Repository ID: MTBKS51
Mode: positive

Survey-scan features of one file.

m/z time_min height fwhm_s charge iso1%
574.531 14.44 5.7e1 5 - -
533.485 14.44 4.7e1 7 - -
521.479 14.45 5.6e1 5 - -
672.523 14.45 4.2e1 13 - -
447.372 14.45 3.8e1 4 - -
496.454 14.46 1.1e2 3 - -
576.543 14.46 7.3e1 7 - -
396.350 14.46 6.0e1 7 - -
498.494 14.46 4.3e1 3 - -
380.333 14.46 4.0e1 4 - -
408.363 14.47 8.2e1 5 - -
498.404 14.47 6.9e1 20 - -
449.388 14.47 5.1e1 11 - -
610.612 14.47 4.2e1 4 - -
482.402 14.48 8.6e1 7 - -
451.403 14.48 6.2e1 3 - -
596.613 14.48 5.4e1 4 - -
521.489 14.48 4.9e1 11 - -
622.612 14.48 4.8e1 3 - -
377.330 14.48 3.9e1 6 - -
426.414 14.49 8.4e1 6 - -
568.576 14.49 4.5e1 4 - -
517.446 14.49 4.1e1 5 - -
461.383 14.49 4.0e1 4 - -
581.576 14.49 3.9e1 7 - -
379.310 14.49 3.7e1 4 - -
540.446 14.49 5.8e1 14 - -
434.376 14.49 5.7e1 23 - -
579.559 14.49 4.8e1 7 - -
577.558 14.49 4.3e1 6 - -
659.526 14.49 3.9e1 8 - -
590.556 14.50 7.2e1 7 - -
422.372 14.50 7.2e1 10 - -
439.409 14.50 6.8e1 5 - -
441.430 14.50 6.7e1 3 - -
243.889 14.50 6.5e1 15 - -
493.455 14.50 6.1e1 4 - -
495.466 14.50 5.7e1 5 - -
549.510 14.50 5.6e1 5 - -
443.337 14.50 4.8e1 6 - -
154.977 14.50 4.5e1 12 - -
547.506 14.50 4.2e1 6 - -
512.509 14.50 3.9e1 4 - -
644.608 14.50 3.8e1 4 - -
462.408 14.51 1.0e2 7 - -
186.983 14.51 8.1e1 9 - -
440.351 14.51 6.4e1 8 - -
620.605 14.51 5.1e1 12 - -
437.392 14.51 4.8e1 5 - -
475.410 14.51 4.7e1 20 - -
435.366 14.51 4.6e1 5 - -
149.027 14.51 4.1e1 17 - -
380.331 14.51 4.1e1 4 - -
450.411 14.52 1.2e2 17 - -
453.429 14.52 1.0e2 15 - -
496.474 14.52 8.2e1 5 - -
479.439 14.52 7.0e1 3 - -
537.516 14.52 5.8e1 16 - -
565.552 14.52 4.8e1 18 - -
577.544 14.52 4.5e1 6 - -
158.968 14.52 3.9e1 4 - -
465.417 14.53 1.1e2 18 - -
494.467 14.53 1.1e2 12 1 50
566.556 14.53 8.4e1 9 - -
463.411 14.53 5.9e1 10 - -
615.488 14.53 5.1e1 3 - -
484.482 14.53 4.1e1 8 - -
513.425 14.53 4.1e1 5 - -
593.583 14.53 3.9e1 10 - -
703.539 14.53 3.8e1 12 - -
518.467 14.54 9.0e1 16 - -
507.476 14.54 6.8e1 5 - -
551.530 14.54 5.6e1 3 - -
582.588 14.54 5.0e1 9 - -
636.634 14.54 5.0e1 13 - -
444.353 14.54 4.0e1 5 - -
408.367 14.54 7.5e1 4 - -
512.422 14.54 6.7e1 6 - -
584.497 14.54 6.2e1 7 - -
434.380 14.54 5.9e1 4 - -
284.919 14.54 5.1e1 21 - -
397.356 14.54 4.4e1 3 - -
607.590 14.54 3.8e1 10 - -
580.582 14.55 8.1e1 5 - -
620.613 14.55 6.3e1 4 1 62
424.383 14.56 1.1e2 7 - -
439.401 14.56 7.2e1 12 - -
529.443 14.56 6.5e1 6 - -
536.511 14.57 1.0e2 4 - -
500.429 14.57 5.4e1 4 - -
659.513 14.57 5.0e1 4 - -
610.628 14.57 4.5e1 6 - -
401.292 14.58 4.5e1 14 - -
548.519 14.59 1.0e2 6 - -
560.517 14.59 7.0e1 20 - -
495.469 14.59 6.2e1 4 - -
144.987 14.59 4.6e1 29 - -
547.505 14.59 4.6e1 5 - -
472.396 14.59 4.2e1 2 - -
158.968 14.59 3.9e1 3 - -
257.274 14.59 3.6e1 6 - -
432.357 14.59 3.6e1 4 - -
467.433 14.60 8.6e1 5 - -
523.498 14.60 5.9e1 18 - -
460.394 14.60 5.8e1 17 - -
540.550 14.60 5.7e1 20 - -
434.371 14.60 5.7e1 4 - -
241.891 14.60 4.8e1 13 - -
420.359 14.60 4.4e1 10 - -
501.427 14.60 3.9e1 9 - -
453.421 14.60 8.8e1 13 - -
594.590 14.60 8.1e1 13 - -
412.390 14.60 5.9e1 9 - -
509.480 14.60 5.6e1 4 - -
579.569 14.60 5.6e1 4 - -
545.488 14.60 3.9e1 7 - -
477.426 14.61 6.8e1 29 - -
474.415 14.62 7.0e1 7 - -
558.495 14.62 6.4e1 5 - -
521.478 14.62 5.7e1 7 - -
660.626 14.62 4.8e1 6 - -
515.441 14.62 4.0e1 8 - -
503.432 14.63 6.0e1 7 - -
539.531 14.63 4.9e1 8 - -
427.406 14.63 4.8e1 6 - -
394.347 14.63 4.8e1 4 - -
510.497 14.64 1.0e2 11 - -
590.555 14.64 8.5e1 3 - -
544.487 14.64 7.0e1 4 - -
439.411 14.64 6.3e1 5 - -
366.325 14.64 5.7e1 7 - -
582.586 14.64 5.6e1 4 - -
575.523 14.64 4.0e1 4 - -
443.347 14.64 3.7e1 5 - -
648.634 14.65 5.6e1 7 - -
543.458 14.65 4.5e1 5 - -
614.498 14.65 1.3e2 17 - -
424.389 14.65 9.1e1 4 - -
448.393 14.65 8.6e1 15 - -
141.989 14.65 7.9e1 17 - -
702.531 14.65 7.2e1 6 - -
469.462 14.65 6.2e1 4 - -
656.585 14.65 5.1e1 5 - -
790.589 14.65 4.5e1 13 - -
499.409 14.65 4.3e1 13 - -
440.423 14.66 1.4e2 15 - -
596.599 14.66 6.0e1 12 - -
455.443 14.67 7.6e1 6 - -
593.582 14.67 4.9e1 6 - -
554.459 14.67 4.4e1 6 - -
659.523 14.67 4.4e1 7 - -
158.970 14.67 3.8e1 10 - -
493.459 14.68 8.5e1 9 - -
503.440 14.68 6.0e1 5 - -
284.914 14.68 5.9e1 8 - -
526.536 14.68 5.6e1 14 1 49
407.338 14.68 3.7e1 4 - -
256.268 14.69 1.6e2 13 - -
618.590 14.69 7.5e1 13 - -
448.390 14.69 5.8e1 3 - -
412.398 14.69 5.4e1 6 - -
624.636 14.69 4.4e1 19 - -
628.580 14.69 4.3e1 4 - -
496.480 14.70 1.2e2 12 - -
560.512 14.70 9.4e1 14 - -
511.505 14.70 4.8e1 4 - -
525.520 14.70 4.7e1 7 - -
656.598 14.70 4.4e1 10 1 44
149.028 14.70 4.3e1 8 - -
541.554 14.70 3.7e1 8 - -
451.406 14.71 7.4e1 15 - -
565.553 14.71 6.9e1 10 - -
610.623 14.71 6.1e1 6 - -
584.485 14.71 6.1e1 4 - -
616.588 14.71 6.1e1 4 - -
489.424 14.71 5.6e1 9 - -
486.414 14.71 5.5e1 5 - -
443.340 14.71 5.4e1 6 - -
591.559 14.71 5.4e1 9 - -
498.505 14.71 5.0e1 13 - -
398.376 14.71 4.4e1 12 - -
313.906 14.71 4.3e1 4 - -
587.538 14.71 3.6e1 5 - -
518.467 14.71 1.4e2 8 - -
479.446 14.71 9.4e1 6 - -
540.541 14.71 7.8e1 6 - -
634.623 14.71 6.7e1 16 - -
610.613 14.71 5.5e1 5 - -
447.365 14.71 5.4e1 3 - -
622.623 14.72 6.9e1 14 - -
547.499 14.72 6.4e1 4 - -
449.391 14.72 5.4e1 11 - -
475.406 14.72 5.1e1 12 - -
640.574 14.72 3.9e1 15 - -
620.601 14.73 8.3e1 11 - -
535.502 14.73 7.2e1 18 - -
644.608 14.73 6.0e1 6 - -
660.641 14.73 5.5e1 11 - -
497.484 14.73 5.4e1 4 - -
555.561 14.73 4.3e1 6 - -
409.357 14.74 5.5e1 6 - -
607.591 14.74 5.2e1 9 - -
420.356 14.74 5.0e1 6 - -
672.526 14.74 3.8e1 11 - -
647.614 14.74 3.8e1 7 - -
397.345 14.74 3.7e1 10 - -
498.406 14.75 8.2e1 25 - -
509.488 14.75 7.8e1 8 - -
568.578 14.75 7.7e1 16 - -
596.614 14.75 6.1e1 6 - -
501.415 14.75 5.2e1 10 - -
538.530 14.76 1.2e2 20 - -
493.460 14.76 1.1e2 6 - -
483.467 14.76 7.9e1 5 - -
422.375 14.76 6.8e1 9 - -
475.399 14.76 5.9e1 5 - -
545.485 14.76 5.2e1 7 - -
543.460 14.76 5.0e1 5 - -
499.397 14.76 4.6e1 6 - -
142.995 14.76 4.4e1 13 - -
407.344 14.76 4.3e1 4 - -
559.501 14.76 4.2e1 9 - -
427.393 14.76 3.9e1 3 - -
440.415 14.76 1.6e2 3 - -
439.410 14.76 6.7e1 4 - -
500.427 14.76 6.1e1 4 - -
447.374 14.76 5.1e1 5 - -
461.390 14.76 4.4e1 7 - -
472.394 14.76 3.9e1 5 - -
608.606 14.77 9.4e1 20 - -
531.463 14.77 7.2e1 19 - -
617.580 14.77 4.9e1 4 - -
414.408 14.77 4.3e1 5 - -
515.444 14.77 4.2e1 3 - -
558.501 14.78 7.6e1 9 - -
489.418 14.78 7.1e1 12 - -
630.583 14.78 6.4e1 7 - -
631.598 14.78 4.2e1 8 - -
271.286 14.78 4.2e1 5 - -
443.448 14.78 4.1e1 7 - -
623.616 14.78 3.7e1 7 - -
592.577 14.79 1.1e2 26 - -
426.409 14.79 8.9e1 57 - -
428.429 14.79 7.2e1 21 - -
396.345 14.79 7.0e1 18 - -
441.431 14.79 5.4e1 5 - -
790.576 14.79 3.7e1 4 - -
503.433 14.80 6.5e1 8 - -
412.390 14.80 6.4e1 13 - -
224.995 14.80 3.7e1 9 - -
465.422 14.81 1.2e2 16 - -
410.364 14.81 9.9e1 11 - -
586.533 14.81 9.2e1 7 - -
525.522 14.81 6.0e1 5 - -
654.603 14.81 4.6e1 6 - -
616.466 14.81 4.3e1 4 - -
245.886 14.81 3.7e1 8 - -
477.430 14.82 6.9e1 15 - -
648.640 14.82 6.8e1 10 - -
141.963 14.82 5.7e1 14 - -
419.341 14.82 4.4e1 29 - -
142.992 14.82 4.3e1 7 - -
652.665 14.82 3.8e1 5 - -
511.503 14.82 6.8e1 4 - -
475.409 14.82 6.1e1 5 - -
607.598 14.82 5.7e1 3 - -
401.293 14.82 5.3e1 9 - -
559.504 14.82 5.0e1 4 - -
603.564 14.82 4.4e1 14 - -
594.589 14.83 9.4e1 11 - -
582.582 14.83 8.0e1 2 - -
551.530 14.83 8.0e1 16 - -
529.435 14.83 7.7e1 5 - -
497.488 14.83 7.1e1 5 - -
451.410 14.83 7.0e1 7 - -
335.279 14.83 6.2e1 10 - -
569.590 14.83 5.0e1 6 - -
447.362 14.83 3.9e1 4 - -
440.424 14.84 1.4e2 10 - -
538.525 14.84 1.4e2 4 - -
570.469 14.84 1.3e2 11 - -
540.542 14.84 8.7e1 4 1 53
581.580 14.84 6.1e1 14 - -
575.535 14.84 5.2e1 13 - -
540.451 14.85 8.0e1 4 - -
525.510 14.85 7.0e1 9 - -
554.464 14.85 6.5e1 7 1 57
527.445 14.85 6.3e1 3 - -
473.385 14.85 5.7e1 5 - -
642.587 14.85 5.6e1 6 - -
411.373 14.85 5.3e1 11 - -
676.666 14.85 5.1e1 5 - -
621.619 14.85 4.8e1 4 - -
394.352 14.85 4.7e1 4 - -
241.888 14.85 4.7e1 11 - -
145.961 14.85 4.7e1 20 - -
458.370 14.85 3.9e1 11 - -
158.970 14.85 3.8e1 4 - -
491.441 14.86 9.5e1 26 - -
658.511 14.86 8.6e1 6 - -
702.545 14.86 6.8e1 3 - -
610.619 14.86 6.7e1 4 - -
449.387 14.86 6.3e1 8 - -
607.589 14.86 5.7e1 4 - -
414.415 14.86 5.0e1 6 - -
688.669 14.86 4.7e1 7 - -
410.366 14.87 1.1e2 3 - -
507.470 14.87 1.1e2 18 - -
529.444 14.87 8.9e1 8 - -
674.653 14.87 5.9e1 10 - -
557.463 14.87 5.2e1 4 - -
457.462 14.87 4.6e1 7 - -
498.505 14.87 8.0e1 8 - -
637.646 14.87 5.0e1 3 - -
790.594 14.87 4.0e1 5 - -
158.967 14.87 3.7e1 5 - -
592.573 14.88 1.4e2 5 - -
542.460 14.88 1.2e2 11 - -
545.491 14.88 7.2e1 7 - -
533.482 14.89 9.9e1 4 - -
561.516 14.89 7.1e1 14 - -
540.554 14.90 9.5e1 3 - -
539.538 14.90 7.2e1 7 - -
499.404 14.90 6.1e1 4 - -
487.391 14.90 5.5e1 4 - -
380.326 14.90 4.9e1 5 - -
467.442 14.91 1.4e2 21 - -
582.590 14.91 8.3e1 9 - -
579.556 14.91 8.0e1 5 - -
500.425 14.91 7.5e1 3 - -
593.577 14.91 7.5e1 12 - -
443.343 14.91 5.3e1 11 - -
409.362 14.91 5.3e1 12 - -
472.382 14.91 4.3e1 9 - -
352.183 14.91 4.0e1 3 - -
313.912 14.91 3.8e1 8 - -
686.660 14.91 3.7e1 3 - -
489.428 14.92 6.4e1 5 - -
559.501 14.92 6.2e1 3 - -
633.616 14.92 5.3e1 7 - -
149.027 14.92 3.6e1 7 - -
509.488 14.93 1.1e2 6 - -
523.505 14.93 9.7e1 6 - -
600.543 14.93 8.6e1 2 1 54
425.387 14.93 5.6e1 5 - -
409.356 14.93 5.4e1 7 - -
672.638 14.93 4.6e1 6 - -
149.030 14.93 4.2e1 9 - -
703.544 14.93 4.2e1 9 - -
622.613 14.93 1.0e2 5 - -
422.379 14.93 6.8e1 4 - -
437.384 14.93 6.5e1 4 - -
675.659 14.93 4.3e1 13 - -
672.522 14.93 4.3e1 4 - -
592.582 14.94 1.4e2 3 - -
596.611 14.94 1.1e2 4 - -
491.438 14.94 1.0e2 4 - -
634.616 14.94 9.8e1 6 - -
453.425 14.94 9.8e1 14 - -
517.453 14.94 8.9e1 22 - -
394.345 14.94 4.9e1 14 - -
509.480 14.95 1.2e2 12 - -
141.989 14.95 9.1e1 14 - -
514.439 14.95 8.1e1 11 - -
501.421 14.95 6.3e1 6 - -
458.475 14.95 3.7e1 10 - -
439.404 14.96 6.6e1 10 - -
664.670 14.96 6.1e1 3 - -
391.291 14.96 5.1e1 9 - -
443.452 14.96 4.1e1 9 - -
716.545 14.96 3.6e1 16 - -
450.409 14.97 1.4e2 20 - -
519.475 14.97 1.1e2 15 - -
531.462 14.97 9.1e1 10 - -
670.620 14.97 5.5e1 4 - -
443.342 14.97 5.3e1 5 - -
620.609 14.98 1.3e2 21 - -
491.448 14.98 1.0e2 3 - -
551.530 14.98 1.0e2 4 - -
533.489 14.98 9.9e1 5 - -
610.623 14.98 7.9e1 13 - -
435.373 14.98 6.2e1 27 - -
635.623 14.98 5.6e1 15 - -
459.356 14.98 5.3e1 7 - -
542.561 14.98 4.3e1 5 - -
651.666 14.98 3.9e1 4 - -
558.500 14.98 1.3e2 8 - -
632.606 14.98 1.1e2 15 - -
436.391 14.98 1.0e2 26 - -
648.637 14.98 9.2e1 9 - -
658.623 14.98 6.5e1 6 1 53
457.454 14.98 5.6e1 5 - -
698.627 14.98 4.5e1 9 - -
659.506 14.98 4.0e1 5 - -
545.489 14.99 7.9e1 5 - -
587.529 14.99 6.8e1 6 - -
688.649 14.99 5.5e1 9 - -
401.297 14.99 5.2e1 5 - -
165.992 14.99 4.8e1 6 - -
398.375 14.99 4.7e1 7 - -
